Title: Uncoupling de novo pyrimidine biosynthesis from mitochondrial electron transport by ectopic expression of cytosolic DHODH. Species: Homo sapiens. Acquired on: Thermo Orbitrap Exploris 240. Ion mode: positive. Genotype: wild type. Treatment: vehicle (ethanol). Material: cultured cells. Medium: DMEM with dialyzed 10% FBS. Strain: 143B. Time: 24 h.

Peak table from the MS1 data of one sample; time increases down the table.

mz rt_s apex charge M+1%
792.793 972 9.6e4 - -
588.838 973 8.9e4 - -
594.845 975 3.6e5 - -
396.899 976 1.1e6 - -
390.891 976 8.9e4 - -
214.927 977 1.5e5 - -
156.077 977 7.9e4 - -
178.107 980 1.5e5 - -
420.857 980 1.2e5 - -
104.071 981 8.7e5 - -
770.811 981 1.2e5 - -
280.914 982 8.9e4 - -
239.149 985 3.7e5 1 14
212.101 986 7.9e4 - -
269.211 988 7.3e4 - -
418.869 989 8.6e4 - -
572.863 990 5.4e5 1 5
150.112 990 8.8e4 - -
302.976 994 1.3e5 - -
213.095 996 9.0e4 - -
212.090 996 8.8e4 - -
146.165 997 3.5e5 - -
271.227 997 1.4e5 - -
214.099 998 9.4e4 - -
104.071 1000 9.4e5 - -
178.975 1001 8.9e4 - -
748.829 1002 1.7e5 - -
550.881 1004 7.0e5 - -
726.846 1004 1.9e5 - -
300.202 1004 1.6e5 - -
257.153 1004 1.0e5 - -
574.839 1004 8.9e4 - -
431.909 1004 8.4e4 - -
572.850 1005 1.1e5 - -
308.091 1005 7.2e4 - -
280.994 1006 2.4e5 - -
416.873 1006 7.3e4 - -
193.998 1007 1.0e6 - -
396.887 1007 1.7e5 1 17
550.869 1007 1.1e5 - -
552.857 1007 8.6e4 - -
588.826 1007 8.0e4 - -
190.107 1008 4.8e5 1 11
239.139 1009 1.1e6 - -
528.899 1009 4.8e5 - -
158.961 1009 1.5e5 - -
704.863 1009 1.3e5 - -
392.915 1009 1.1e5 - -
283.175 1009 8.4e4 - -
315.942 1009 7.7e4 - -
235.966 1010 2.4e5 - -
286.213 1010 7.0e4 - -
398.875 1011 1.3e5 - -
328.197 1011 1.2e5 - -
390.882 1011 8.1e4 - -
213.098 1012 8.6e5 - -
257.978 1012 2.4e5 - -
374.905 1012 1.1e5 - -
148.097 1012 1.0e5 - -
259.966 1013 9.6e4 - -
566.845 1013 9.0e4 - -
610.808 1013 7.7e4 - -
195.123 1013 5.8e5 - -
284.170 1014 1.8e5 - -
594.832 1014 8.0e4 - -
284.197 1015 6.7e5 1 15
195.088 1015 1.6e5 - -
212.089 1015 9.5e4 - -
212.088 1015 9.2e4 - -
393.920 1015 8.4e4 - -
376.893 1015 7.5e4 - -
176.967 1015 7.2e4 - -
255.945 1016 2.1e5 - -
239.967 1016 1.3e5 - -
273.955 1016 8.5e4 - -
74.060 1017 1.0e5 - -
295.937 1017 7.2e4 - -
223.118 1018 1.4e5 - -
123.055 1018 1.2e5 - -
299.258 1018 8.2e4 - -
268.139 1018 8.0e4 - -
336.275 1019 7.0e4 - -
286.881 1021 1.7e5 - -
214.091 1023 5.4e5 - -
240.143 1023 1.6e5 - -
412.864 1023 1.1e5 - -
175.096 1023 8.3e4 - -
257.948 1024 1.2e5 - -
238.129 1025 8.2e4 - -
434.846 1026 8.1e4 - -
123.040 1027 1.8e5 - -
277.927 1027 1.4e5 - -
104.071 1029 9.1e5 - -
139.018 1030 1.0e5 - -
196.080 1030 1.0e5 - -
212.090 1031 9.5e4 - -
279.960 1033 8.6e4 - -
220.935 1034 1.3e6 - -
97.991 1034 2.0e5 - -
155.154 1034 1.1e5 - -
166.107 1035 8.0e4 - -
777.264 1036 1.3e5 - -
841.534 1036 7.3e4 - -
841.701 1037 2.1e5 3 80
841.617 1037 1.9e5 3 120
841.785 1038 2.3e5 - -
777.109 1038 1.3e5 - -
842.118 1038 1.3e5 - -
777.495 1038 7.0e4 - -
841.868 1039 2.5e5 - -
428.276 1039 1.2e5 - -
842.203 1040 1.2e5 - -
131.070 1040 9.3e4 - -
777.187 1041 9.6e4 - -
212.099 1043 1.5e5 - -
396.332 1043 1.2e5 - -
74.097 1043 1.1e5 - -
254.160 1043 7.7e4 - -
344.228 1044 8.1e4 - -
234.185 1048 1.6e5 - -
352.306 1049 1.6e5 1 22
335.279 1049 7.9e4 - -
220.133 1050 3.1e5 - -
243.207 1050 7.5e4 - -
161.096 1052 1.3e5 - -
293.222 1052 7.4e4 - -
372.066 1053 7.0e4 - -
291.253 1055 1.0e5 - -
308.280 1056 1.4e5 - -
374.063 1056 7.6e4 - -
327.008 1057 3.5e5 1 11
247.227 1057 1.9e5 - -
227.201 1057 8.6e4 - -
331.002 1058 1.2e5 - -
259.190 1058 8.1e4 - -
432.023 1058 7.9e4 - -
752.742 1058 7.5e4 - -
350.290 1058 7.4e4 - -
212.090 1058 7.0e4 - -
224.164 1058 1.3e6 1 14
197.129 1058 1.7e5 - -
199.169 1058 1.6e5 - -
128.954 1059 9.3e5 - -
234.918 1059 3.9e5 - -
274.910 1059 2.6e5 - -
462.845 1059 1.6e5 - -
62.982 1059 1.5e5 - -
304.248 1059 1.2e5 - -
316.188 1059 1.1e5 - -
253.191 1059 7.6e4 - -
238.180 1060 1.3e5 - -
721.504 1060 7.8e4 - -
228.196 1061 2.9e5 - -
316.285 1061 1.4e5 1 21
410.041 1061 1.1e5 - -
223.180 1062 1.8e5 1 21
298.274 1062 9.8e4 - -
388.227 1062 9.7e4 1 31
278.211 1062 8.7e4 - -
220.935 1063 1.2e6 - -
232.181 1063 1.1e5 - -
721.337 1063 7.3e4 - -
279.159 1064 7.7e5 1 19
324.217 1064 2.4e5 1 20
149.023 1064 2.3e5 - -
209.154 1064 1.1e5 - -
236.201 1064 9.3e4 - -
217.107 1064 9.1e4 - -
205.086 1064 7.1e4 - -
181.134 1065 1.0e5 - -
235.180 1065 8.8e4 - -
275.175 1066 2.7e5 1 16
209.173 1066 2.6e5 - -
258.243 1067 1.1e5 - -
254.248 1067 9.6e4 - -
245.201 1067 7.3e4 - -
225.196 1068 2.4e5 1 16
104.071 1070 9.2e5 - -
272.258 1070 2.9e5 1 16
371.316 1070 1.0e5 - -
231.186 1071 1.3e5 - -
182.118 1071 9.2e4 - -
824.290 1072 8.1e4 - -
212.098 1073 1.1e5 - -
391.284 1073 1.0e5 - -
247.181 1073 9.0e4 - -
220.170 1073 8.9e4 - -
340.894 1074 1.1e5 - -
419.316 1077 1.1e5 1 32
464.374 1078 7.3e4 - -
708.512 1079 1.2e5 1 50
144.927 1080 9.5e5 - -
340.882 1080 7.9e5 - -
264.899 1080 4.1e5 - -
184.920 1080 3.4e5 - -
250.892 1080 3.3e5 - -
78.956 1080 2.7e5 - -
286.881 1080 2.5e5 - -
290.884 1080 2.0e5 - -
111.092 1080 1.6e5 - -
156.991 1080 1.6e5 - -
326.874 1080 1.3e5 - -
203.223 1080 8.1e4 - -
115.964 1080 7.9e4 - -
338.342 1083 5.8e5 1 23
220.935 1085 1.0e6 - -
680.481 1085 1.8e5 1 48
663.454 1085 9.9e4 1 46
383.400 1086 1.2e5 - -
310.192 1087 1.5e5 1 23
340.882 1090 1.3e5 - -
359.842 1090 7.8e4 - -
274.274 1092 9.8e4 1 17
362.876 1092 8.0e4 - -
220.935 1098 7.5e5 - -
128.954 1099 5.9e5 - -
220.935 1102 7.0e5 - -
202.922 1102 9.7e4 - -
158.165 1102 7.3e4 - -
113.107 1104 2.5e5 1 9
171.113 1105 1.1e6 - -
103.087 1107 8.1e4 - -
128.954 1117 6.5e5 - -
171.113 1118 1.0e6 - -
171.149 1118 5.1e5 - -
186.912 1118 1.3e5 - -
226.905 1122 1.1e5 - -
115.123 1123 3.2e5 - -
128.954 1126 6.6e5 - -
171.113 1133 9.0e5 - -
316.304 1135 8.0e4 - -
315.301 1138 4.3e5 - -
128.954 1146 6.9e5 - -
85.076 1150 3.8e5 - -
103.087 1150 1.7e5 - -
98.071 1150 1.1e5 - -
171.113 1155 7.8e5 - -
171.149 1157 4.9e5 - -
194.085 1157 3.7e5 - -
199.180 1160 9.0e4 - -
194.085 1168 3.4e5 - -
171.149 1182 5.1e5 - -
230.248 1183 7.9e4 - -
171.113 1184 7.0e5 - -
194.085 1184 3.4e5 - -
85.076 1186 4.6e5 - -
103.087 1186 1.7e5 - -
98.071 1186 1.1e5 - -
239.139 1189 8.3e5 - -
171.113 1191 6.7e5 - -
194.085 1194 3.3e5 - -
194.085 1200 3.1e5 - -
128.954 1202 6.3e5 - -
85.076 1202 2.7e5 - -
103.087 1202 1.2e5 - -
98.071 1202 9.6e4 - -
171.113 1204 7.0e5 - -
85.076 1206 5.9e5 - -
103.087 1206 2.0e5 - -
98.071 1206 1.9e5 - -
128.954 1212 6.1e5 - -
85.076 1213 3.6e5 - -
98.071 1213 1.4e5 - -
103.087 1213 1.4e5 - -
171.113 1219 7.7e5 - -
187.126 1220 2.0e5 - -
239.139 1221 8.6e5 - -
85.076 1222 5.0e5 - -
103.087 1222 2.4e5 - -
98.071 1222 1.6e5 - -
239.139 1227 8.2e5 - -
171.149 1228 5.0e5 - -
128.954 1237 6.0e5 - -
171.149 1241 5.0e5 - -
171.113 1246 8.8e5 - -
239.139 1248 8.5e5 - -
128.954 1249 5.7e5 - -
171.149 1250 4.9e5 - -
171.113 1251 8.9e5 - -
85.076 1254 3.9e5 - -
103.087 1254 1.6e5 - -
98.071 1254 1.5e5 - -
171.113 1255 9.4e5 - -
128.954 1260 5.5e5 - -
194.085 1265 3.4e5 - -
101.071 1266 8.5e4 - -
85.076 1268 8.7e5 - -
128.954 1268 5.5e5 - -
103.087 1268 3.3e5 - -
98.071 1268 3.1e5 - -
171.113 1270 1.0e6 - -
239.139 1275 8.5e5 - -
194.085 1282 3.3e5 - -
171.113 1289 1.0e6 - -
85.076 1294 4.9e5 - -
103.087 1294 2.0e5 - -
98.071 1295 1.4e5 - -
194.085 1299 3.5e5 - -
171.113 1303 1.1e6 - -
239.139 1303 8.5e5 - -
130.159 1303 2.0e5 - -
171.113 1309 1.1e6 - -
171.149 1309 4.9e5 - -
194.085 1310 3.6e5 - -
85.076 1314 4.2e5 - -
103.087 1314 2.0e5 - -
98.071 1314 1.5e5 - -
128.954 1316 4.7e5 - -
171.113 1318 1.1e6 - -
104.071 1326 9.5e5 - -
85.076 1326 3.8e5 - -
103.087 1326 1.5e5 - -
98.071 1326 1.3e5 - -
171.113 1330 1.2e6 - -
171.149 1331 4.9e5 - -
239.139 1333 8.9e5 - -
104.071 1334 9.7e5 - -
194.085 1334 3.9e5 - -
194.085 1338 3.7e5 - -
171.113 1343 1.2e6 - -
85.076 1347 5.5e5 - -
103.087 1347 2.4e5 - -
98.071 1347 1.9e5 - -
171.113 1348 1.2e6 - -
194.085 1348 3.9e5 - -
171.149 1353 4.7e5 - -
104.071 1355 1.0e6 - -
171.149 1363 4.9e5 - -
85.076 1363 3.3e5 - -
103.087 1363 1.4e5 - -
98.071 1363 1.3e5 - -
239.139 1370 9.3e5 - -
171.149 1370 5.0e5 - -
